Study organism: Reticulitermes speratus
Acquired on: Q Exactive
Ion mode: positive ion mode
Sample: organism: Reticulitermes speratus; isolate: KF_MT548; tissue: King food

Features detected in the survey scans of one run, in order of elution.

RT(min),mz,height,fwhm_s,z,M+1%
23.24,305.2360,3.3e4,13,-,-
23.24,379.9180,3.3e4,36,-,-
23.24,499.2054,2.6e4,26,-,-
23.24,318.1536,2.3e4,23,-,-
23.27,489.8165,6.8e4,55,-,-
23.27,353.3524,5.2e4,10,-,-
23.27,450.8265,2.5e4,48,-,-
23.30,505.3901,8.0e4,20,-,-
23.30,281.1656,2.8e4,67,-,-
23.30,357.8774,2.2e4,37,-,-
23.33,388.3421,8.8e4,39,1,25
23.33,304.2769,6.4e4,147,-,-
23.33,676.2983,2.1e4,28,-,-
23.36,304.3118,6.1e4,21,-,-
23.39,328.9148,8.6e4,9,-,-
23.39,355.8765,5.5e4,7,-,-
23.39,398.8115,5.0e4,9,-,-
23.39,505.8917,4.6e4,20,-,-
23.39,466.8002,4.1e4,23,-,-
23.39,414.8058,2.1e4,24,-,-
23.42,286.2094,2.1e4,128,-,-
23.48,227.1277,2.1e4,31,-,-
23.51,483.3765,8.1e4,16,2,59
23.53,305.2686,3.5e4,56,-,-
23.53,235.1370,2.8e4,34,-,-
23.53,285.2429,2.3e4,62,-,-
23.53,344.2275,2.2e4,22,-,-
23.53,322.2488,2.1e4,18,-,-
23.56,448.4151,8.5e4,12,1,38
23.56,575.4311,8.3e4,11,1,42
23.56,431.3883,7.8e4,11,1,33
23.56,699.3854,6.8e4,9,1,44
23.56,592.4576,5.8e4,12,-,-
23.56,491.4462,4.1e4,9,-,-
23.56,343.1646,3.1e4,371,-,-
23.56,715.3559,3.1e4,9,-,-
23.56,695.3669,2.9e4,11,-,-
23.56,438.3790,2.8e4,16,-,-
23.56,256.9044,2.3e4,172,-,-
23.60,677.3940,5.5e4,9,-,-
23.60,233.1535,2.8e4,38,-,-
23.60,295.0036,2.2e4,37,-,-
23.60,948.7193,2.2e4,12,-,-
23.63,304.1938,1.1e5,43,-,-
23.63,441.8883,2.6e4,73,-,-
23.66,304.1876,7.7e4,27,-,-
23.66,304.3158,3.3e4,32,-,-
23.66,499.2052,2.4e4,27,-,-
23.68,304.2975,5.1e4,21,-,-
23.68,287.1714,2.8e4,46,-,-
23.68,330.9659,2.6e4,156,-,-
23.71,570.4575,2.8e4,17,-,-
23.71,904.6935,2.7e4,17,1,74
23.71,461.8653,2.7e4,19,-,-
23.71,388.2543,2.2e4,61,-,-
23.74,625.2373,2.7e4,74,-,-
23.74,252.1231,2.2e4,48,-,-
23.74,290.9130,2.2e4,26,-,-
23.74,253.1435,2.2e4,25,-,-
23.77,304.3099,8.1e4,9,-,-
23.77,305.2685,3.7e4,20,-,-
23.77,573.9002,3.5e4,13,-,-
23.77,446.2914,2.7e4,49,-,-
23.77,304.3229,2.6e4,11,-,-
23.77,287.2430,2.1e4,18,-,-
23.80,461.3635,5.6e4,19,-,-
23.82,323.9574,2.5e4,16,-,-
23.82,290.8474,2.4e4,87,-,-
23.82,299.9105,2.1e4,67,-,-
23.84,538.1443,6.5e4,12,1,53
23.84,283.9360,2.8e4,69,-,-
23.84,346.0321,2.6e4,62,-,-
23.84,285.2212,2.2e4,19,-,-
23.84,287.1656,2.2e4,31,-,-
23.88,304.2819,5.0e4,12,-,-
23.88,439.3505,2.7e4,12,-,-
23.88,290.2307,2.3e4,120,-,-
23.91,347.9462,1.1e5,10,-,-
23.91,355.8766,1.1e5,8,-,-
23.91,398.8117,8.6e4,15,-,-
23.91,331.9737,8.0e4,10,-,-
23.91,243.0428,7.6e4,10,-,-
23.91,236.9078,6.6e4,11,-,-
23.91,352.8158,5.5e4,16,-,-
23.91,382.8384,5.2e4,15,-,-
23.91,330.9152,5.2e4,10,-,-
23.91,332.9598,5.2e4,10,-,-
23.91,224.0117,4.9e4,8,-,-
23.91,466.8001,4.8e4,10,-,-
23.91,387.9517,4.5e4,11,-,-
23.91,358.9956,4.0e4,8,-,-
23.91,450.8259,3.8e4,8,-,-
23.91,271.9166,3.1e4,10,-,-
23.91,437.7953,3.1e4,26,-,-
23.91,453.7696,2.4e4,10,-,-
23.91,836.2384,2.4e4,73,-,-
23.91,237.1485,2.3e4,39,-,-
23.91,369.8082,2.2e4,16,-,-
23.91,438.3791,2.1e4,32,-,-
23.95,304.2924,5.5e4,16,-,-
23.95,860.6677,4.5e4,19,1,33
23.95,665.3584,3.6e4,8,-,-
23.95,301.1266,2.2e4,23,-,-
23.98,336.3262,7.3e4,17,1,35
23.98,644.4291,4.4e4,8,-,-
24.01,397.8143,2.8e4,67,-,-
24.01,373.9009,2.7e4,87,-,-
24.01,277.9096,2.3e4,57,-,-
24.04,304.2247,5.1e4,15,-,-
24.04,250.9999,2.5e4,69,-,-
24.04,337.8597,2.1e4,83,-,-
24.07,304.3003,7.1e4,14,-,-
24.07,653.3586,5.6e4,11,1,54
24.07,637.3846,4.9e4,11,-,-
24.07,626.2345,2.1e4,50,-,-
24.09,287.2082,4.5e4,13,-,-
24.09,817.6441,3.3e4,19,-,-
24.11,593.4415,7.6e4,11,1,51
24.11,431.3883,5.2e4,13,-,-
24.11,357.2360,2.4e4,30,-,-
24.14,529.2671,4.2e4,8,-,-
24.14,300.2023,2.1e4,13,-,-
24.16,445.3056,1.1e5,8,1,30
24.16,816.6410,8.0e4,17,-,-
24.16,429.3314,6.3e4,8,-,-
24.16,461.2796,5.4e4,8,-,-
24.16,558.3945,3.3e4,11,-,-
24.16,513.2935,3.0e4,9,-,-
24.16,521.3385,2.7e4,14,-,-
24.16,591.2365,2.7e4,6,-,-
24.16,266.1233,2.3e4,44,-,-
24.19,304.1836,6.8e4,11,-,-
24.19,324.3260,3.3e4,11,-,-
24.19,287.2768,3.3e4,38,-,-
24.19,458.1617,3.1e4,158,-,-
24.19,304.3176,3.0e4,12,-,-
24.19,763.2182,2.1e4,45,-,-
24.22,363.1724,2.5e4,72,-,-
24.22,395.3671,2.3e4,11,-,-
24.22,345.0179,2.2e4,20,-,-
24.22,236.1726,2.1e4,86,-,-
24.25,413.3780,4.3e4,11,1,35
24.29,328.9148,5.9e4,12,-,-
24.29,304.2871,4.0e4,55,-,-
24.29,355.8767,3.2e4,22,-,-
24.29,287.2734,2.1e4,31,-,-
24.32,304.1900,1.0e5,8,-,-
24.32,304.2981,9.5e4,11,-,-
24.32,287.1676,2.8e4,8,-,-
24.35,772.6151,5.8e4,19,1,59
24.35,385.8169,2.2e4,42,-,-
24.41,908.2593,2.4e4,132,-,-
24.41,357.9274,2.4e4,40,-,-
24.41,382.8389,2.1e4,13,-,-
24.43,287.2004,3.0e4,115,-,-
24.43,332.2071,2.7e4,53,-,-
24.46,354.4095,1.1e5,26,1,38
24.46,301.1267,2.7e4,33,-,-
24.46,456.8440,2.6e4,87,-,-
24.46,326.3777,2.3e4,10,-,-
24.46,225.1848,2.1e4,126,-,-
24.49,393.0656,8.1e4,12,-,-
24.49,378.9779,7.9e4,13,-,-
24.49,350.9821,7.5e4,10,-,-
24.49,364.9863,4.7e4,10,-,-
24.49,259.0705,2.7e4,24,-,-
24.49,357.2359,2.5e4,43,-,-
24.51,490.3176,3.2e4,87,-,-
24.55,288.9208,2.6e4,36,-,-
24.55,265.1324,2.5e4,107,-,-
24.58,304.1783,5.6e4,20,-,-
24.58,405.3000,4.7e4,51,-,-
24.58,304.2928,4.3e4,9,-,-
24.58,473.3180,3.5e4,9,-,-
24.58,279.2318,2.1e4,41,-,-
24.61,728.5888,5.1e4,21,1,57
24.61,309.8573,2.6e4,109,-,-
24.63,313.8518,2.2e4,47,-,-
24.66,907.2605,3.0e4,146,-,-
24.66,404.1590,2.1e4,16,-,-
24.68,305.2324,5.2e4,103,-,-
24.68,318.2633,2.6e4,70,-,-
24.70,281.2473,2.6e4,23,-,-
24.73,304.2248,5.8e4,11,-,-
24.73,354.8158,2.5e4,90,-,-
24.73,241.1797,2.1e4,21,-,-
24.75,359.9471,7.4e4,6,-,-
24.75,245.0432,2.4e4,34,-,-
24.75,414.8059,2.3e4,18,-,-
24.78,304.1980,7.9e4,8,-,-
24.78,304.2820,4.0e4,16,-,-
24.78,342.8611,3.3e4,108,-,-
24.78,252.1230,2.1e4,32,-,-
24.81,533.3412,4.0e4,5,-,-
24.81,685.5664,2.6e4,14,-,-
24.84,388.2541,2.2e4,12,-,-
24.87,346.0320,2.9e4,54,-,-
24.90,420.8039,2.7e4,7,-,-
24.90,379.2493,2.7e4,37,-,-
24.90,373.9010,2.2e4,57,-,-
24.93,649.3846,8.3e4,9,1,34
24.93,684.5635,6.2e4,18,-,-
24.93,305.2688,3.9e4,84,-,-
24.93,304.3176,2.7e4,44,-,-
24.93,482.4055,2.4e4,43,-,-
24.95,304.3228,2.1e4,41,-,-
25.01,626.2351,2.1e4,13,-,-
25.03,304.1852,7.4e4,13,-,-
25.03,304.2927,5.2e4,15,-,-
25.03,336.3263,4.6e4,14,-,-
25.03,340.8380,2.6e4,70,-,-
25.06,763.2188,2.2e4,48,-,-
25.09,446.2912,3.1e4,25,-,-
25.09,397.8142,2.7e4,31,-,-
25.11,304.2870,4.2e4,30,-,-
25.14,429.3728,7.1e4,11,1,36
25.14,640.5362,4.9e4,20,-,-
25.14,305.2359,3.1e4,55,-,-
25.14,472.8179,2.8e4,10,-,-
25.17,304.3030,9.0e4,26,-,-
25.17,304.3119,6.9e4,53,-,-
25.17,287.2730,3.0e4,71,-,-
25.21,328.9150,9.1e4,15,-,-
25.21,330.9153,6.8e4,11,-,-
25.21,373.9629,6.5e4,9,-,-
25.21,359.9933,5.1e4,18,-,-
25.21,332.9600,3.1e4,15,-,-
25.21,315.9963,2.9e4,23,-,-
25.21,263.0503,2.6e4,9,-,-
25.21,232.1695,2.4e4,52,-,-
25.21,355.8767,2.2e4,24,-,-
25.21,468.8020,2.2e4,12,-,-
25.21,358.9958,2.1e4,17,-,-
25.24,395.3672,9.2e4,11,1,28
25.24,629.4184,5.9e4,11,-,-
25.24,735.3622,5.1e4,13,-,-
25.24,339.1309,2.4e4,20,-,-
25.24,267.1593,2.2e4,17,-,-
25.24,526.4320,2.1e4,42,-,-
25.27,431.3441,7.7e4,11,-,-
25.27,729.3429,3.0e4,15,-,-
25.27,252.1231,2.3e4,50,-,-
25.27,265.2161,2.2e4,37,-,-
25.29,906.2601,3.4e4,84,-,-
25.29,360.3106,2.6e4,51,-,-
25.29,281.2473,2.4e4,101,-,-
25.29,281.1657,2.4e4,15,-,-
25.32,304.1840,5.4e4,9,-,-
25.36,596.5102,4.6e4,22,-,-
25.36,468.3047,3.9e4,9,-,-
25.42,304.2769,6.0e4,29,-,-
25.42,224.0999,2.4e4,92,-,-
25.42,337.8599,2.2e4,52,-,-
25.45,287.1673,2.5e4,10,-,-
25.48,299.9105,2.6e4,35,-,-
25.48,385.8168,2.3e4,39,-,-
25.50,488.7919,2.1e4,30,-,-
25.56,382.8392,2.4e4,30,-,-
25.58,304.2976,5.6e4,4,-,-
25.58,287.2004,2.7e4,34,-,-
25.58,287.2776,2.5e4,15,-,-
25.60,659.2717,2.2e4,45,-,-
25.63,323.3305,3.3e4,12,-,-
25.63,313.1435,2.7e4,199,-,-
25.66,304.2769,6.1e4,38,-,-
25.66,511.8297,4.0e4,38,-,-
25.66,552.4839,3.6e4,18,-,-
25.66,300.2023,2.1e4,15,-,-
25.70,472.8178,2.7e4,29,-,-
25.70,698.2560,2.2e4,35,-,-
25.73,312.3261,9.0e4,12,1,28
25.73,441.2977,8.7e4,62,-,-
25.73,509.3242,3.4e4,13,-,-
25.73,515.1791,2.8e4,18,-,-
25.73,304.3168,2.7e4,21,-,-
25.73,363.1724,2.2e4,23,-,-
25.75,499.2052,2.6e4,67,-,-
25.75,379.2491,2.6e4,35,-,-
25.75,490.3174,2.1e4,15,-,-
25.78,499.3320,1.1e5,13,1,30
25.78,482.2095,2.5e4,8,-,-
25.78,491.1474,2.4e4,11,-,-
25.80,518.3632,1.0e5,12,-,-
25.80,421.2514,2.9e4,8,-,-
25.80,335.2213,2.4e4,12,-,-
25.80,550.1972,2.3e4,11,-,-
25.80,318.1914,2.3e4,271,-,-
25.83,423.2519,2.8e4,11,-,-
25.83,438.3790,2.4e4,42,-,-
25.86,304.3072,7.1e4,14,-,-
25.86,696.4383,2.6e4,29,-,-
25.86,290.8474,2.6e4,17,-,-
25.88,304.2870,2.7e4,26,-,-
25.90,392.9940,1.1e5,7,-,-
25.90,373.9628,9.8e4,7,-,-
25.90,223.9884,8.3e4,9,-,-
25.90,364.9861,5.3e4,14,-,-
25.90,244.0195,4.0e4,7,-,-
25.90,423.7769,3.9e4,43,-,-
25.90,259.0705,3.7e4,17,-,-
25.90,446.2912,3.0e4,29,-,-
25.90,277.9098,2.9e4,126,-,-
25.90,387.9517,2.8e4,17,-,-
25.90,836.2381,2.8e4,105,-,-
25.90,281.0997,2.6e4,23,-,-
25.90,478.1785,2.5e4,59,-,-
25.98,497.3163,1.1e5,11,-,-
25.98,304.1901,1.0e5,16,-,-
25.98,438.2665,8.8e4,11,1,30
25.98,304.2923,3.6e4,27,-,-
25.98,451.4260,3.1e4,7,-,-
25.98,625.2376,2.8e4,72,-,-
25.98,279.2318,2.3e4,57,-,-
25.98,241.1797,2.2e4,67,-,-
26.01,360.3235,7.8e4,9,-,-
26.01,422.2933,5.2e4,14,-,-
26.01,511.3687,4.6e4,9,-,-
26.01,303.3049,2.8e4,9,-,-
26.01,466.3742,2.6e4,9,-,-
26.01,309.8573,2.6e4,112,-,-
26.01,526.4318,2.4e4,92,-,-
26.01,243.1592,2.1e4,67,-,-
26.04,506.2557,3.4e4,9,-,-
26.04,228.9786,2.7e4,56,-,-
26.04,533.3410,2.7e4,96,-,-
26.04,287.2430,2.3e4,58,-,-
26.04,490.3178,2.3e4,82,-,-
26.04,614.4833,2.3e4,14,-,-
26.04,241.1435,2.2e4,78,-,-
26.04,225.1485,2.1e4,50,-,-
26.06,388.3422,4.6e4,60,-,-
26.06,458.1619,3.1e4,96,-,-
26.06,642.2107,2.9e4,19,-,-
26.06,290.2309,2.3e4,56,-,-
26.09,304.3120,5.6e4,17,-,-
26.09,304.1789,4.1e4,12,-,-
26.12,508.4574,3.3e4,20,-,-
26.14,442.3013,2.7e4,55,-,-
26.14,239.2004,2.5e4,95,-,-
26.17,337.8595,2.2e4,17,-,-
26.19,318.2633,2.4e4,101,-,-
26.19,446.2914,2.2e4,17,-,-
26.19,275.8899,2.2e4,25,-,-
26.21,305.2688,3.7e4,102,-,-
26.21,763.2189,2.5e4,29,-,-
26.24,304.3070,1.1e5,13,1,21
26.27,224.1857,8.8e4,541,-,-
26.27,305.2324,5.0e4,181,-,-
26.27,287.2083,4.7e4,11,-,-
26.27,287.2767,2.7e4,37,-,-
26.27,354.8159,2.4e4,30,-,-
26.36,458.2749,8.7e4,27,-,-
26.36,464.4310,2.9e4,19,-,-
26.36,908.2602,2.7e4,18,-,-
26.36,659.2719,2.6e4,116,-,-
26.36,363.1724,2.4e4,42,-,-
26.36,358.8349,2.3e4,62,-,-
26.39,456.8442,2.4e4,30,-,-
26.42,378.9778,9.8e4,7,-,-
26.42,393.0654,5.4e4,11,-,-
26.42,626.2356,2.3e4,30,-,-
26.45,304.2248,5.5e4,46,-,-
26.45,335.2213,2.2e4,51,-,-
26.48,555.1272,2.9e4,10,-,-
26.48,310.8401,2.5e4,38,-,-
26.48,321.1669,2.4e4,170,-,-
26.48,466.8005,2.4e4,10,-,-
26.48,450.8263,2.2e4,77,-,-
26.48,382.8392,2.1e4,35,-,-
26.51,305.2359,3.1e4,31,-,-
26.53,287.2738,3.1e4,19,-,-
26.59,304.2872,3.4e4,16,-,-
26.59,236.1726,2.1e4,156,-,-
26.62,304.1916,1.1e5,43,1,19
26.62,393.0654,6.6e4,7,-,-
26.62,838.4774,6.2e4,12,1,59
26.62,330.9154,3.3e4,36,-,-
26.62,359.9935,3.2e4,39,-,-
26.62,360.3108,2.5e4,36,-,-
26.62,251.0000,2.4e4,61,-,-
26.62,338.0085,2.1e4,34,-,-
26.65,304.2718,1.1e5,175,-,-
26.65,373.9629,1.1e5,8,-,-
26.65,304.2976,7.7e4,67,-,-
26.65,392.9938,5.5e4,11,-,-
26.65,750.5630,3.6e4,29,1,62
26.65,287.1710,2.8e4,54,-,-
26.65,468.8030,2.3e4,21,-,-
26.68,287.2004,2.7e4,30,-,-
26.71,420.4047,2.7e4,25,-,-
26.71,417.3772,2.2e4,35,-,-
26.71,676.2980,2.1e4,26,-,-
26.74,304.3036,7.7e4,21,-,-
26.74,304.2929,4.9e4,24,-,-
26.74,279.2318,2.2e4,19,-,-
26.79,365.8662,3.5e4,81,-,-
26.85,447.3835,3.0e4,10,-,-
26.85,287.2776,2.3e4,22,-,-
26.85,499.2053,2.3e4,16,-,-
26.85,319.8722,2.1e4,34,-,-
